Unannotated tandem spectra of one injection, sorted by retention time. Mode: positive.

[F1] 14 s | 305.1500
++++ (70-100%): 122.9246 | +++ (30-70%): 169.9860 | ++ (10-30%): 237.0698, 191.0771, 142.9476, 153.9497, 197.9520, 151.9513, 286.9892 | + (0-10%): 106.9507, 124.9376, 236.9042, 238.0708, 259.1428

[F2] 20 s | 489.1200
++++ (70-100%): 184.0735, 264.0396 | ++ (10-30%): 360.0612 | + (0-10%): 378.0707, 112.0503, 226.0826, 264.0678, 86.0966, 265.0430, 185.0767, 104.1074, 306.9071, 129.1023

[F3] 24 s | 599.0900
++++ (70-100%): 335.0059, 216.9782 | ++ (10-30%): 467.0482 | + (0-10%): 336.0062, 193.1206, 458.5371, 164.1946, 128.1651, 73.9338, 65.0234

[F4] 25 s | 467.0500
++++ (70-100%): 216.9784 | +++ (30-70%): 335.0059, 257.0766 | + (0-10%): 211.0711, 198.9674, 154.0498, 288.0680, 336.0066

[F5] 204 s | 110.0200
++++ (70-100%): 87.0041 | ++ (10-30%): 77.9990 | + (0-10%): 88.0043, 96.0093, 97.0096, 72.9373, 69.9343, 90.9477

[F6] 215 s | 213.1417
++++ (70-100%): 213.1417 | +++ (30-70%): 145.0427 | ++ (10-30%): 129.0478, 195.1310, 197.1106 | + (0-10%): 149.9405, 179.1000, 131.0272, 131.9299, 147.0218, 88.0756, 196.1320, 148.9686, 141.0004

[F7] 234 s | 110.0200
++++ (70-100%): 87.0041 | ++ (10-30%): 77.9990 | + (0-10%): 88.0042, 96.0093, 97.0096, 72.9374, 90.9477

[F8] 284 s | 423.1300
++++ (70-100%): 423.1261 | +++ (30-70%): 333.1309 | + (0-10%): 93.0700, 256.9897, 334.1337, 233.1551, 137.9174, 51.9082, 78.1046

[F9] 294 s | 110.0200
++++ (70-100%): 87.0041 | ++ (10-30%): 77.9989, 88.0042 | + (0-10%): 96.0093, 97.0095, 72.9374, 90.9477

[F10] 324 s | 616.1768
++++ (70-100%): 616.1771 | +++ (30-70%): 557.1638 | ++ (10-30%): 498.1503, 558.1665 | + (0-10%): 499.1536

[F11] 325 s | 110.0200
++++ (70-100%): 87.0041 | ++ (10-30%): 77.9989, 88.0042 | + (0-10%): 96.0093, 97.0095, 72.9374, 90.9477

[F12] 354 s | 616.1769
++++ (70-100%): 616.1763 | +++ (30-70%): 557.1619 | + (0-10%): 108.0300, 232.2399, 96.8557, 77.9633

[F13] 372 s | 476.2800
++++ (70-100%): 433.2329 | +++ (30-70%): 313.2741 | ++ (10-30%): 415.2231, 120.9665 | + (0-10%): 192.8130, 135.8931, 236.0255, 150.9010, 51.0137

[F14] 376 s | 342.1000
++++ (70-100%): 239.0005, 104.1070 | ++ (10-30%): 342.1017 | + (0-10%): 205.9794, 66.0485

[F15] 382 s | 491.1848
++++ (70-100%): 226.9403 | +++ (30-70%): 188.9243, 473.1756, 491.1835 | ++ (10-30%): 170.9137, 337.1828, 417.1494, 244.9512, 208.9297, 435.1585, 355.1935, 335.1674 | + (0-10%): 471.1591, 449.1760

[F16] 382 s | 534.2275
++++ (70-100%): 213.9560 | +++ (30-70%): 473.1755, 226.9398, 491.1845, 269.9818 | ++ (10-30%): 195.9456, 471.1594 | + (0-10%): 251.9698, 474.1760, 188.9250, 208.9298, 534.2275, 337.1802, 492.2017

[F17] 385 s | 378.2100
++++ (70-100%): 337.1821, 355.1932 | +++ (30-70%): 335.1664 | + (0-10%): 338.1871, 356.1945, 353.1785, 72.9371, 287.9322

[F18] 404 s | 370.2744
++++ (70-100%): 370.2750 | +++ (30-70%): 324.3241 | + (0-10%): 325.3289, 338.6767, 143.1236

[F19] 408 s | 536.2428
++++ (70-100%): 213.9561 | +++ (30-70%): 269.9821 | ++ (10-30%): 195.9454, 226.9404 | + (0-10%): 536.2429, 251.9713, 188.9246, 231.9661, 211.9404, 62.0604, 208.9298, 214.9585, 493.2018, 228.9431

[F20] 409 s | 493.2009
++++ (70-100%): 226.9402 | +++ (30-70%): 188.9243 | ++ (10-30%): 244.9502, 493.1983, 170.9148 | + (0-10%): 208.9303, 419.1630, 437.8009, 475.1921, 105.8483, 143.1183

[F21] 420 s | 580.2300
++++ (70-100%): 283.9612, 227.9358 | +++ (30-70%): 256.9370 | + (0-10%): 550.2200, 450.2002, 181.9291, 294.9535, 226.9406, 514.3698, 284.9639, 188.9240, 312.9635, 282.1074, 567.0038

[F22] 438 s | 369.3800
++++ (70-100%): 324.3252 | +++ (30-70%): 369.3852 | ++ (10-30%): 325.3305 | + (0-10%): 95.0856, 351.7640, 339.3982, 109.1012, 86.0968, 71.0858, 181.8317, 57.0702

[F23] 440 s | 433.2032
++++ (70-100%): 359.1669 | ++ (10-30%): 72.9374, 360.1700, 90.9477 | + (0-10%): 357.1509, 415.1926, 178.9787, 70.9581, 55.9349, 154.9789, 168.9944, 164.9997, 128.9632, 81.0336

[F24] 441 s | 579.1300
++++ (70-100%): 359.1666 | +++ (30-70%): 477.1049 | ++ (10-30%): 360.1685 | + (0-10%): 357.1505, 72.9372, 283.9615, 256.9395, 81.0702, 478.1000, 227.9361, 357.4117, 221.8272, 56.0376

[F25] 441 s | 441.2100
++++ (70-100%): 367.1691 | +++ (30-70%): 441.2053, 349.1594 | ++ (10-30%): 423.1950, 368.1719 | + (0-10%): 367.2124, 205.1482, 320.1967, 321.1619, 422.2052, 424.1989, 60.9794, 91.0541, 106.0443

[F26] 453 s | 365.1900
++++ (70-100%): 301.1456 | +++ (30-70%): 319.1563, 281.1196 | ++ (10-30%): 299.1294, 283.1344, 279.1042, 302.1482 | + (0-10%): 324.1615, 320.1596, 72.9375, 157.1014, 342.8139, 297.1147, 159.1169

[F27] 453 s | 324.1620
++++ (70-100%): 301.1455 | +++ (30-70%): 319.1566, 281.1187, 299.1298 | ++ (10-30%): 279.1039, 283.1353, 72.9374, 302.1480 | + (0-10%): 320.1599, 297.1147, 90.9478, 227.9362, 70.9581, 69.0699

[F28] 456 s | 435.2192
++++ (70-100%): 361.1826 | ++ (10-30%): 362.1852, 359.1663 | + (0-10%): 435.2210, 72.9373, 90.9476, 357.1505

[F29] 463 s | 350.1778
++++ (70-100%): 309.1505, 327.1615 | +++ (30-70%): 307.1349 | ++ (10-30%): 310.1542, 305.1192, 328.1652 | + (0-10%): 325.1451, 308.1376, 72.9372, 90.9477, 350.1780, 229.0517

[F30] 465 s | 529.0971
++++ (70-100%): 383.1667 | ++ (10-30%): 72.9374, 384.1699, 90.9477, 178.9788 | + (0-10%): 55.9348, 227.0532, 165.0000, 381.1508, 128.9635, 81.0338, 529.0972, 225.0209, 192.9949

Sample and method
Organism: Mus musculus
MS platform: Q Exactive
Sample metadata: material: uterus; sex: female; method: C18 reverse phase, positive ESI, Q Exactive; extract: methanol-water (1:1)
Dataset: ABX 3D Mouse Plates 17-21
